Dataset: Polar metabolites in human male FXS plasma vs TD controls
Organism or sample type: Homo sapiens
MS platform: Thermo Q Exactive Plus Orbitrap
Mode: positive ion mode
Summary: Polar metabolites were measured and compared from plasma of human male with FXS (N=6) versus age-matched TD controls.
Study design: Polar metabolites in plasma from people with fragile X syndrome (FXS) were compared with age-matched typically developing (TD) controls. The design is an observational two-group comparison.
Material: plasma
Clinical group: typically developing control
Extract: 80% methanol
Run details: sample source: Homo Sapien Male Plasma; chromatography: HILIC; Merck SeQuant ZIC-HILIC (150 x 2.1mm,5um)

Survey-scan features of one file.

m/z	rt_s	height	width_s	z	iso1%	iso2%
966.770	528	9.7e4	10	-	-	-
142.050	528	9.6e4	56	-	-	-
966.440	529	3.3e5	10	-	-	-
915.680	529	2.5e5	11	-	-	-
915.522	529	2.2e5	23	-	-	-
966.383	529	2.0e5	14	-	-	-
675.055	529	1.9e5	9	-	-	-
242.015	529	1.7e5	11	-	-	-
655.086	529	1.1e5	9	-	-	-
214.099	529	9.9e4	50	-	-	-
713.010	529	8.9e4	11	-	-	-
959.381	531	3.6e5	17	-	-	-
959.214	531	3.2e5	7	2	62	-
966.607	531	2.5e5	17	-	-	-
959.104	531	2.2e5	14	2	100	-
909.096	531	2.0e5	14	-	-	-
909.205	531	1.8e5	14	-	-	-
965.712	531	1.7e5	9	-	-	-
869.796	531	1.5e5	20	-	-	-
733.059	531	8.9e4	7	-	-	-
286.103	532	2.8e5	11	-	-	-
908.783	532	2.8e5	11	-	-	-
966.663	532	2.0e5	14	-	-	-
182.092	532	7.6e4	82	-	-	-
307.113	534	1.6e5	13	-	-	-
952.490	534	1.4e5	7	-	-	-
297.108	534	8.5e4	6	-	-	-
959.437	535	4.3e5	19	-	-	-
966.551	535	2.8e5	7	-	-	-
218.113	535	1.8e5	11	-	-	-
378.989	535	8.9e4	13	-	-	-
310.114	535	6.9e4	14	-	-	-
350.015	536	5.8e5	16	-	-	-
959.325	536	3.4e5	14	-	-	-
908.993	536	3.3e5	10	-	-	-
349.017	536	2.7e5	11	-	-	-
909.152	536	2.3e5	16	-	-	-
863.593	536	1.4e5	20	-	-	-
124.041	536	1.2e5	20	-	-	-
966.716	536	1.1e5	10	-	-	-
302.019	536	9.8e4	11	-	-	-
184.108	536	7.3e4	72	-	-	-
959.549	538	2.3e5	33	-	-	-
187.071	538	8.4e4	6	-	-	-
173.092	538	8.4e4	68	-	-	-
869.947	539	1.4e5	19	-	-	-
952.433	539	1.1e5	9	-	-	-
134.081	539	8.8e4	75	-	-	-
118.091	539	7.9e4	14	-	-	-
143.040	539	6.2e4	9	-	-	-
869.997	541	1.7e5	26	-	-	-
376.993	541	1.6e5	23	-	-	-
902.254	541	1.3e5	13	-	-	-
204.087	541	7.8e4	48	-	-	-
157.080	541	7.7e4	32	-	-	-
428.036	541	7.7e4	10	-	-	-
262.037	541	7.2e4	9	-	-	-
192.032	541	7.0e4	10	-	-	-
355.073	541	6.3e4	6	-	-	-
316.190	542	1.7e5	13	-	-	-
205.082	542	1.7e5	12	-	-	-
915.784	542	1.3e5	10	-	-	-
120.081	542	7.9e4	81	-	-	-
170.092	544	1.5e5	66	-	-	-
127.058	544	8.5e4	45	-	-	-
489.114	544	8.4e4	6	-	-	-
112.095	544	7.8e4	91	-	-	-
960.104	544	7.6e4	16	-	-	-
965.604	544	7.5e4	20	-	-	-
140.070	544	6.9e4	32	-	-	-
966.327	545	2.0e5	14	-	-	-
298.101	545	1.7e5	12	-	-	-
255.046	545	1.2e5	14	-	-	-
342.042	545	5.9e4	12	-	-	-
213.159	545	5.1e4	16	-	-	-
365.105	546	1.8e5	27	-	-	-
214.032	546	1.7e5	17	-	-	-
212.043	546	1.4e5	13	-	-	-
192.050	546	8.5e4	12	-	-	-
965.716	546	7.6e4	12	-	-	-
958.212	546	7.2e4	12	-	-	-
909.098	548	2.3e5	10	-	-	-
271.023	548	1.8e5	14	-	-	-
176.066	548	1.2e5	10	-	-	-
146.045	548	7.4e4	10	-	-	-
180.087	548	6.0e4	16	-	-	-
142.123	548	4.7e4	10	-	-	-
146.129	549	1.1e5	108	-	-	-
191.066	549	1.1e5	10	-	-	-
208.144	549	1.0e5	186	-	-	-
88.073	549	7.4e4	10	-	-	-
94.065	549	6.4e4	59	-	-	-
134.117	549	5.8e4	16	-	-	-
119.085	549	5.7e4	9	-	-	-
147.092	549	5.3e4	12	-	-	-
959.270	551	3.5e5	10	-	-	-
320.034	551	2.9e5	19	-	-	-
206.025	551	1.4e5	46	-	-	-
869.746	551	9.2e4	17	-	-	-
108.045	551	7.7e4	83	-	-	-
182.165	551	7.3e4	76	-	-	-
210.112	551	5.0e4	10	-	-	-
143.081	552	2.6e5	89	-	-	-
183.080	552	1.4e5	102	-	-	-
223.165	552	1.3e5	105	-	-	-
966.718	552	1.2e5	12	-	-	-
175.086	552	7.2e4	56	-	-	-
160.097	552	6.8e4	88	-	-	-
278.248	552	4.9e4	12	-	-	-
144.113	554	1.7e5	105	-	-	-
72.045	554	6.7e4	61	-	-	-
180.102	554	4.4e4	14	-	-	-
194.092	555	6.7e4	89	-	-	-
222.123	555	6.4e4	16	-	-	-
908.887	557	1.9e5	14	-	-	-
231.061	557	8.5e4	7	-	-	-
571.068	557	8.4e4	9	-	-	-
119.084	557	6.5e4	53	-	-	-
234.077	558	5.1e5	84	-	-	-
304.027	558	2.0e5	14	-	-	-
249.045	558	1.8e5	12	-	-	-
132.149	558	1.4e5	99	-	-	-
139.106	558	1.3e5	92	-	-	-
151.983	558	1.1e5	12	-	-	-
235.092	558	9.7e4	10	-	-	-
952.267	558	7.9e4	33	-	-	-
225.144	558	6.5e4	20	-	-	-
319.008	558	6.3e4	6	-	-	-
128.090	558	5.1e4	36	-	-	-
196.144	558	4.8e4	25	-	-	-
250.051	559	5.3e5	56	-	-	-
284.995	559	2.3e5	14	-	-	-
285.021	559	1.9e5	10	-	-	-
250.176	559	9.1e4	79	-	-	-
231.181	559	8.5e4	71	-	-	-
282.202	559	5.8e4	7	-	-	-
306.976	559	5.5e4	12	-	-	-
261.087	559	5.3e4	23	-	-	-
326.008	559	5.0e4	13	-	-	-
328.207	559	4.7e4	16	-	-	-
180.138	559	4.6e4	10	-	-	-
191.186	561	1.7e5	97	-	-	-
909.151	561	8.7e4	10	-	-	-
239.160	561	6.7e4	63	-	-	-
190.992	561	6.3e4	7	-	-	-
280.186	562	3.2e5	82	-	-	-
124.041	562	1.5e5	32	-	-	-
193.154	562	1.4e5	86	-	-	-
320.004	562	1.3e5	16	-	-	-
268.186	562	1.2e5	97	-	-	-
120.091	562	7.3e4	48	-	-	-
98.072	564	1.7e5	148	-	-	-
222.181	564	1.2e5	84	-	-	-
908.782	564	1.1e5	16	-	-	-
112.112	564	9.8e4	72	-	-	-
358.218	564	7.0e4	35	-	-	-
191.139	564	6.5e4	13	-	-	-
915.574	565	2.4e5	9	-	-	-
160.181	565	9.3e4	68	-	-	-
952.379	565	6.9e4	25	-	-	-
146.165	567	4.7e5	94	-	-	-
264.191	567	1.9e5	101	-	-	-
908.940	567	1.2e5	17	-	-	-
118.134	567	1.0e5	97	-	-	-
309.165	567	8.9e4	16	-	-	-
203.223	567	5.8e4	16	-	-	-
259.190	567	4.9e4	13	-	-	-
89.108	568	2.0e5	102	-	-	-
230.140	570	8.9e4	98	-	-	-
172.097	570	8.4e4	71	-	-	-
217.154	570	6.2e4	22	-	-	-
142.026	570	5.7e4	12	-	-	-
137.107	570	5.4e4	13	-	-	-
248.233	570	5.2e4	25	-	-	-
82.066	570	5.1e4	10	-	-	-
163.144	570	4.1e4	14	-	-	-
252.191	571	8.2e4	92	-	-	-
148.087	571	7.0e4	61	-	-	-
103.123	571	6.1e4	39	-	-	-
147.149	571	5.2e4	19	-	-	-
250.093	572	4.4e5	50	-	-	-
212.139	572	4.0e5	50	-	-	-
128.118	572	4.0e5	112	-	-	-
194.129	572	3.7e5	97	-	-	-
230.150	572	2.7e5	50	-	-	-
156.042	572	2.7e5	40	-	-	-
182.129	572	2.2e5	58	-	-	-
151.086	572	2.0e5	156	-	-	-
170.129	572	1.7e5	121	-	-	-
193.097	572	1.5e5	170	-	-	-
277.061	572	1.3e5	46	-	-	-
123.092	572	1.1e5	122	-	-	-
210.124	572	1.1e5	32	-	-	-
167.118	572	1.1e5	130	-	-	-
191.081	572	9.6e4	50	-	-	-
198.079	572	9.5e4	62	-	-	-
121.076	572	9.5e4	138	-	-	-
105.099	572	9.2e4	46	-	-	-
198.123	572	8.7e4	81	-	-	-
966.662	572	8.5e4	22	-	-	-
249.144	572	8.3e4	98	-	-	-
180.113	572	7.7e4	66	-	-	-
204.123	572	6.7e4	27	-	-	-
185.128	572	5.6e4	42	-	-	-
182.081	572	5.0e4	9	-	-	-
215.102	572	4.5e4	9	-	-	-
239.106	574	4.5e5	50	-	-	-
263.087	574	2.2e5	19	-	-	-
142.097	574	1.8e5	111	-	-	-
129.139	574	1.5e5	95	-	-	-
124.041	574	1.5e5	22	-	-	-
276.155	574	1.5e5	12	-	-	-
155.081	574	1.5e5	171	-	-	-
294.202	574	1.4e5	101	-	-	-
381.079	574	1.1e5	42	-	-	-
197.128	574	1.1e5	62	-	-	-
211.108	574	1.0e5	75	-	-	-
118.090	574	9.4e4	27	-	-	-
199.108	574	9.3e4	198	-	-	-
163.086	574	8.9e4	69	-	-	-
285.069	574	8.2e4	19	-	-	-
159.092	574	8.2e4	61	-	-	-
154.097	574	8.1e4	66	-	-	-
190.097	574	6.8e4	49	-	-	-
222.123	574	6.4e4	16	-	-	-
136.076	574	6.3e4	10	-	-	-
196.144	574	5.4e4	14	-	-	-
161.096	574	4.9e4	13	-	-	-
83.050	574	4.8e4	30	-	-	-
238.176	575	5.6e4	33	-	-	-
522.202	575	5.1e4	9	-	-	-
209.149	577	2.2e5	98	-	-	-
909.043	577	1.4e5	7	-	-	-
527.158	577	1.2e5	26	-	-	-
189.160	577	6.7e4	39	-	-	-
222.116	577	5.4e4	14	-	-	-
223.074	578	9.3e4	12	-	-	-
118.091	578	9.3e4	40	-	-	-
142.134	578	7.8e4	69	-	-	-
71.061	578	6.6e4	24	-	-	-
255.155	578	5.7e4	61	-	-	-
138.091	578	5.4e4	16	-	-	-
128.954	580	1.8e5	82	-	-	-
146.980	580	1.6e5	258	-	-	-
195.133	580	7.6e4	56	-	-	-
136.097	580	6.8e4	32	-	-	-
106.100	581	1.4e5	98	-	-	-
179.118	581	1.3e5	138	-	-	-
915.575	581	1.2e5	12	-	-	-
179.154	581	9.2e4	102	-	-	-
88.095	581	9.0e4	55	-	-	-
279.093	581	8.7e4	104	-	-	-
187.144	581	8.4e4	61	-	-	-
174.160	581	6.4e4	66	-	-	-
244.066	581	6.3e4	10	-	-	-
142.105	581	6.1e4	45	-	-	-
178.097	581	5.8e4	9	-	-	-
179.081	581	5.8e4	19	-	-	-
204.179	581	5.7e4	7	-	-	-
856.941	581	5.6e4	14	-	-	-
212.118	581	5.5e4	37	-	-	-
151.061	581	5.3e4	14	-	-	-
252.048	581	4.4e4	10	-	-	-
177.102	583	3.9e5	140	-	-	-
213.123	583	3.2e5	134	-	-	-
176.118	583	2.6e5	143	-	-	-
183.113	583	2.1e5	50	-	-	-
231.134	583	1.4e5	138	-	-	-
909.205	583	1.1e5	12	-	-	-
118.082	583	9.4e4	7	-	-	-
169.133	583	6.3e4	30	-	-	-
232.040	583	6.1e4	26	-	-	-
208.108	583	5.8e4	32	-	-	-
292.186	583	3.8e4	6	-	-	-
152.118	584	4.2e5	120	-	-	-
164.118	584	2.9e5	66	-	-	-
153.102	584	1.8e5	156	-	-	-
229.118	584	7.2e4	65	-	-	-
326.228	584	7.0e4	62	-	-	-
127.039	584	6.1e4	17	-	-	-
251.096	584	4.7e4	12	-	-	-
197.092	584	4.6e4	12	-	-	-
168.113	585	8.6e4	154	-	-	-
105.106	585	8.0e4	6	-	-	-
144.138	585	7.2e4	63	-	-	-
375.937	585	5.7e4	19	-	-	-
210.112	585	5.4e4	27	-	-	-
273.253	585	4.2e4	22	-	-	-
196.116	587	7.8e4	14	-	-	-
239.149	587	7.3e4	76	-	-	-
452.880	587	7.2e4	12	-	-	-
248.196	587	5.0e4	19	-	-	-
141.121	588	1.3e5	120	-	-	-
165.113	588	8.7e4	89	-	-	-
134.117	588	6.6e4	42	-	-	-
192.138	588	6.1e4	13	-	-	-
134.071	588	5.1e4	17	-	-	-
278.247	588	5.1e4	20	-	-	-
197.008	588	4.4e4	10	-	-	-
966.551	590	1.4e5	13	-	-	-
170.081	590	7.3e4	72	-	-	-
909.152	590	6.3e4	6	-	-	-
148.108	590	5.8e4	36	-	-	-
166.046	590	5.3e4	23	-	-	-
91.095	590	4.8e4	20	-	-	-
136.087	591	9.2e4	91	-	-	-
180.087	591	5.8e4	33	-	-	-
317.056	593	1.6e5	17	-	-	-
915.838	593	1.0e5	14	-	-	-
79.042	593	8.4e4	105	-	-	-
70.066	594	5.2e5	59	-	-	-
178.133	594	1.4e5	65	-	-	-
212.212	594	1.2e5	101	-	-	-
137.984	594	1.0e5	45	-	-	-
154.086	594	9.9e4	81	-	-	-
135.092	594	9.3e4	86	-	-	-
155.154	594	9.2e4	79	-	-	-
118.082	594	9.0e4	63	-	-	-
186.196	594	8.9e4	84	-	-	-
119.085	594	8.9e4	53	-	-	-
166.134	594	8.7e4	49	-	-	-
168.149	594	6.5e4	29	-	-	-
122.006	594	5.8e4	40	-	-	-
119.060	594	5.8e4	35	-	-	-
180.138	594	5.0e4	12	-	-	-
247.166	595	1.9e5	167	-	-	-
161.128	595	9.8e4	102	-	-	-
979.941	595	9.5e4	19	-	-	-
247.106	595	8.4e4	102	-	-	-
142.086	595	7.8e4	63	-	-	-
170.096	595	7.4e4	73	-	-	-
164.128	595	7.2e4	71	-	-	-
150.112	595	6.6e4	27	-	-	-
137.107	595	5.8e4	23	-	-	-
188.092	595	5.6e4	40	-	-	-
180.044	595	5.0e4	35	-	-	-
105.105	597	3.1e5	12	-	-	-
182.084	597	9.4e4	23	-	-	-
280.983	597	7.4e4	35	-	-	-
259.190	597	6.5e4	33	-	-	-
310.114	597	6.3e4	42	-	-	-
471.006	597	5.6e4	17	-	-	-
104.111	598	4.3e5	19	-	-	-
131.082	598	1.1e5	30	-	-	-
104.097	598	1.1e5	13	-	-	-
222.112	598	7.9e4	81	-	-	-
180.102	598	6.3e4	40	-	-	-
214.099	598	5.9e4	17	-	-	-
96.958	598	5.7e4	32	-	-	-
208.108	598	5.5e4	10	-	-	-
104.113	600	9.5e4	14	-	-	-
73.085	600	8.0e4	84	-	-	-
143.118	600	7.2e4	61	-	-	-
312.212	600	6.1e4	10	-	-	-
260.196	600	5.8e4	13	-	-	-
238.176	600	4.9e4	10	-	-	-
70.066	601	5.2e5	46	-	-	-
295.149	601	2.6e5	13	-	-	-
205.154	601	2.2e5	16	-	-	-
221.186	601	1.3e5	29	-	-	-
291.155	601	9.3e4	10	-	-	-
292.186	601	5.3e4	17	-	-	-
309.165	603	3.1e5	12	-	-	-
130.097	603	1.1e5	33	-	-	-
88.073	603	9.8e4	82	-	-	-
166.064	603	6.3e4	48	-	-	-
158.165	606	6.3e4	65	-	-	-
140.070	607	8.1e4	16	-	-	-
114.078	607	5.0e4	7	-	-	-
171.076	607	4.8e4	20	-	-	-
124.041	608	1.6e5	65	-	-	-
218.129	608	7.9e4	65	-	-	-
156.149	610	6.8e4	82	-	-	-
759.889	611	1.3e5	10	-	-	-
427.095	613	2.2e5	12	-	-	-
218.984	614	9.3e4	61	-	-	-
213.159	614	6.8e4	65	-	-	-
163.086	614	6.4e4	16	-	-	-
144.138	614	6.2e4	6	-	-	-
127.087	616	5.6e5	22	-	-	-
105.045	616	6.3e4	9	-	-	-
203.175	617	5.3e5	133	-	-	-
118.091	617	9.4e4	23	-	-	-
190.097	617	6.2e4	19	-	-	-
370.073	619	1.9e5	13	-	-	-
365.105	619	7.7e4	25	-	-	-
241.154	620	7.5e4	91	-	-	-
94.065	621	6.5e4	23	-	-	-
739.889	623	9.9e4	13	-	-	-
201.984	623	7.7e4	9	-	-	-
781.020	626	1.8e5	17	-	-	-
130.123	626	1.4e5	20	-	-	-
142.948	626	9.8e4	55	-	-	-
112.112	626	7.5e4	19	-	-	-
304.161	627	2.5e5	13	-	-	-
162.102	627	9.7e4	159	-	-	-
118.123	627	6.5e4	9	-	-	-
276.155	629	1.8e5	13	-	-	-
119.085	629	8.4e4	16	-	-	-
720.890	629	7.5e4	14	-	-	-
